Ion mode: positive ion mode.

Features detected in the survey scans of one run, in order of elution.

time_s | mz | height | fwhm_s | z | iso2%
972 | 580.587 | 5.8e1 | 5 | - | -
972 | 139.987 | 4.6e1 | 5 | - | -
972 | 644.603 | 2.5e1 | 5 | - | -
972 | 498.510 | 2.0e1 | 4 | - | -
972 | 688.665 | 1.6e1 | 3 | - | -
972 | 139.990 | 5.2e1 | 10 | - | -
972 | 632.618 | 3.2e1 | 12 | - | -
972 | 536.511 | 3.0e1 | 5 | - | -
972 | 140.993 | 2.7e1 | 4 | - | -
972 | 251.202 | 2.2e1 | 3 | - | -
972 | 569.580 | 1.8e1 | 8 | - | -
973 | 141.960 | 5.1e1 | 6 | - | -
973 | 648.643 | 3.5e1 | 4 | - | -
973 | 546.492 | 1.7e1 | 4 | - | -
973 | 100.011 | 1.6e1 | 4 | - | -
973 | 124.088 | 1.1e1 | 7 | - | -
973 | 550.527 | 3.0e1 | 4 | - | -
973 | 548.516 | 2.5e1 | 3 | - | -
973 | 563.527 | 2.2e1 | 8 | - | -
973 | 520.502 | 1.5e1 | 8 | - | -
973 | 663.678 | 1.0e1 | 6 | - | -
974 | 592.583 | 4.5e1 | 10 | - | -
974 | 406.335 | 2.7e1 | 5 | - | -
974 | 675.674 | 1.0e1 | 4 | - | -
974 | 273.173 | 2.8e1 | 7 | - | -
974 | 664.668 | 2.3e1 | 7 | - | -
974 | 512.522 | 2.2e1 | 4 | - | -
974 | 140.963 | 1.1e1 | 9 | - | -
974 | 687.645 | 1.1e1 | 5 | - | -
975 | 608.609 | 4.2e1 | 13 | - | -
975 | 646.622 | 2.6e1 | 5 | - | -
975 | 660.640 | 2.4e1 | 2 | - | -
975 | 542.550 | 1.6e1 | 6 | - | -
975 | 487.369 | 1.2e1 | 4 | - | -
975 | 568.571 | 3.9e1 | 7 | - | -
975 | 604.582 | 3.4e1 | 7 | - | -
975 | 606.597 | 3.3e1 | 6 | - | -
975 | 562.530 | 2.9e1 | 7 | - | -
975 | 619.599 | 2.4e1 | 7 | - | -
975 | 241.890 | 1.7e1 | 5 | - | -
